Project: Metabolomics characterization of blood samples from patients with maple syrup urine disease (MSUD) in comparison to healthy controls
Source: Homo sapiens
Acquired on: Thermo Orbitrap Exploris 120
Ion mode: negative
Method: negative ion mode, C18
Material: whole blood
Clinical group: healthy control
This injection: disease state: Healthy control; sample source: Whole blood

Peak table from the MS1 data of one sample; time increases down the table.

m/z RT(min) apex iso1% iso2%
263.041 0.56 1.5e5 - -
166.861 0.56 1.5e5 - -
378.956 0.56 1.5e5 - -
367.990 0.56 1.3e5 - -
315.057 0.56 1.3e5 - -
159.992 0.56 1.2e5 - -
241.093 0.56 1.2e5 - -
428.875 0.56 1.1e5 - -
280.812 0.56 1.1e5 - -
325.162 0.56 1.1e5 - -
398.822 0.56 1.1e5 - -
295.067 0.56 9.6e4 - -
192.990 0.56 9.4e4 - -
451.986 0.56 7.1e4 - -
187.001 0.56 6.1e5 - -
347.003 0.56 5.9e5 - -
376.945 0.56 3.9e5 - -
394.929 0.56 3.6e5 - -
165.040 0.56 2.9e5 - -
104.954 0.56 2.7e5 - -
328.107 0.56 2.3e5 - -
412.901 0.56 2.1e5 - -
304.856 0.56 2.1e5 - -
154.928 0.56 2.0e5 - -
440.919 0.56 1.9e5 - -
464.964 0.56 1.7e5 - -
166.975 0.56 1.7e5 - -
354.943 0.56 1.6e5 - -
268.104 0.56 1.6e5 - -
372.882 0.56 1.4e5 - -
306.853 0.56 1.4e5 - -
337.975 0.56 1.4e5 - -
266.835 0.56 1.3e5 - -
483.934 0.56 1.3e5 - -
243.039 0.56 1.2e5 - -
280.979 0.56 1.2e5 - -
532.925 0.56 1.2e5 - -
486.834 0.56 1.1e5 - -
184.832 0.56 1.1e5 - -
206.010 0.56 1.1e5 - -
468.862 0.56 1.1e5 - -
257.076 0.56 1.0e5 - -
300.908 0.56 1.0e5 - -
336.037 0.56 9.9e4 - -
484.836 0.56 9.0e4 - -
133.950 0.56 7.5e4 - -
530.990 0.56 7.4e4 - -
338.989 0.56 6.6e5 - -
312.927 0.56 4.9e5 - -
162.957 0.56 4.1e5 - -
104.035 0.56 4.0e5 - -
296.953 0.56 3.5e5 - -
271.103 0.56 3.0e5 - -
408.967 0.56 2.6e5 - -
386.859 0.56 2.6e5 - -
404.958 0.56 2.5e5 - -
297.119 0.56 2.5e5 - -
78.959 0.56 2.4e5 - -
403.000 0.56 2.4e5 - -
426.878 0.56 2.2e5 - -
424.941 0.56 2.1e5 - -
443.915 0.56 2.0e5 - -
396.888 0.56 2.0e5 - -
348.999 0.56 1.9e5 - -
396.927 0.56 1.9e5 - -
459.890 0.56 1.9e5 - -
290.879 0.56 1.9e5 - -
368.985 0.56 1.8e5 - -
516.951 0.56 1.8e5 - -
196.054 0.56 1.6e5 - -
492.907 0.56 1.6e5 - -
258.764 0.56 1.6e5 - -
380.914 0.56 1.6e5 - -
402.833 0.56 1.5e5 - -
360.971 0.56 1.5e5 - -
284.099 0.56 1.4e5 - -
272.908 0.56 1.4e5 - -
500.977 0.56 1.2e5 - -
302.746 0.56 1.2e5 - -
508.880 0.56 1.2e5 - -
332.697 0.56 1.1e5 - -
298.752 0.56 1.0e5 - -
372.843 0.56 1.0e5 - -
105.019 0.56 9.7e4 - -
290.840 0.56 9.6e4 - -
402.963 0.56 8.7e4 - -
244.787 0.56 8.4e4 - -
311.146 0.56 8.3e4 - -
334.694 0.56 8.2e4 - -
344.998 0.56 7.8e4 - -
229.012 0.56 7.6e4 - -
392.950 0.56 7.2e4 - -
98.939 0.56 7.1e4 - -
352.945 0.57 6.3e5 - -
322.955 0.57 4.4e5 - -
157.012 0.57 3.9e5 - -
199.022 0.57 3.7e5 - -
291.083 0.57 3.1e5 - -
112.896 0.57 2.8e5 - -
288.882 0.57 2.4e5 - -
168.991 0.57 2.3e5 - -
174.002 0.57 2.3e5 - -
384.959 0.57 2.3e5 - -
370.885 0.57 2.1e5 - -
181.072 0.57 1.9e5 - -
364.812 0.57 1.7e5 - -
131.944 0.57 1.7e5 - -
156.995 0.57 1.7e5 - -
227.065 0.57 1.6e5 - -
314.906 0.57 1.6e5 - -
197.940 0.57 1.3e5 - -
314.726 0.57 1.3e5 - -
426.939 0.57 1.3e5 - -
164.954 0.57 1.3e5 - -
318.720 0.57 1.2e5 - -
132.923 0.57 1.2e5 - -
216.049 0.57 1.1e5 - -
442.917 0.57 1.1e5 - -
112.897 0.57 1.1e5 - -
461.887 0.57 1.1e5 - -
290.861 0.57 1.0e5 - -
436.946 0.57 1.0e5 - -
476.933 0.57 1.0e5 - -
260.762 0.57 1.0e5 - -
168.858 0.57 9.8e4 - -
478.891 0.57 9.7e4 - -
213.086 0.57 9.1e4 - -
445.913 0.57 8.8e4 - -
324.793 0.57 8.7e4 - -
374.841 0.57 8.5e4 - -
255.072 0.57 8.1e4 - -
330.867 0.57 7.9e4 - -
230.047 0.57 7.4e4 - -
67.272 0.57 7.2e4 - -
453.945 0.57 6.7e4 - -
305.023 0.57 4.9e5 - -
434.948 0.57 4.3e5 - -
306.981 0.57 4.2e5 - -
224.978 0.57 3.4e5 - -
209.004 0.57 3.3e5 - -
96.922 0.57 3.2e5 - -
148.980 0.57 2.6e5 - -
316.723 0.57 2.0e5 - -
431.141 0.57 1.5e5 - -
340.864 0.57 1.5e5 - -
181.966 0.57 1.3e5 - -
360.866 0.57 1.3e5 - -
230.923 0.57 1.3e5 - -
186.038 0.57 1.3e5 - -
282.937 0.57 1.3e5 - -
147.019 0.57 1.1e5 - -
368.893 0.57 1.1e5 - -
256.966 0.57 9.5e4 - -
213.049 0.57 9.3e4 - -
274.866 0.57 9.2e4 - -
462.789 0.57 8.8e4 - -
308.940 0.57 8.5e4 - -
427.942 0.57 8.4e4 - -
322.796 0.57 8.4e4 - -
446.815 0.57 7.9e4 - -
250.861 0.57 7.9e4 - -
366.986 0.58 6.9e5 - -
286.934 0.58 5.5e5 - -
178.973 0.58 2.8e5 - -
170.902 0.58 2.6e5 - -
298.114 0.58 2.2e5 - -
291.007 0.58 2.1e5 - -
324.890 0.58 2.0e5 - -
300.749 0.58 1.5e5 - -
362.815 0.58 1.5e5 - -
182.835 0.58 1.4e5 - -
340.767 0.58 1.4e5 - -
242.790 0.58 1.4e5 - -
346.841 0.58 1.3e5 - -
388.985 0.58 1.2e5 - -
256.767 0.58 1.1e5 - -
398.885 0.58 1.1e5 - -
240.793 0.58 1.0e5 - -
284.775 0.58 9.5e4 - -
241.960 0.58 8.8e4 - -
219.034 0.58 7.9e4 - -
205.053 0.58 7.4e4 - -
219.045 0.58 6.7e4 - -
248.864 0.58 5.9e4 - -
101.934 0.58 1.8e5 - -
376.840 0.58 1.3e5 - -
267.109 0.58 1.2e5 - -
274.905 0.58 1.1e5 - -
75.009 0.58 1.1e5 - -
172.899 0.58 1.0e5 - -
129.006 0.58 1.0e5 - -
386.960 0.58 8.8e4 - -
253.031 0.58 8.0e4 - -
338.770 0.58 7.1e4 - -
186.046 0.59 6.0e5 - -
243.968 0.59 2.4e5 - -
348.838 0.59 1.3e5 - -
218.994 0.59 1.2e5 - -
160.038 0.59 2.7e5 - -
294.960 0.59 1.2e5 - -
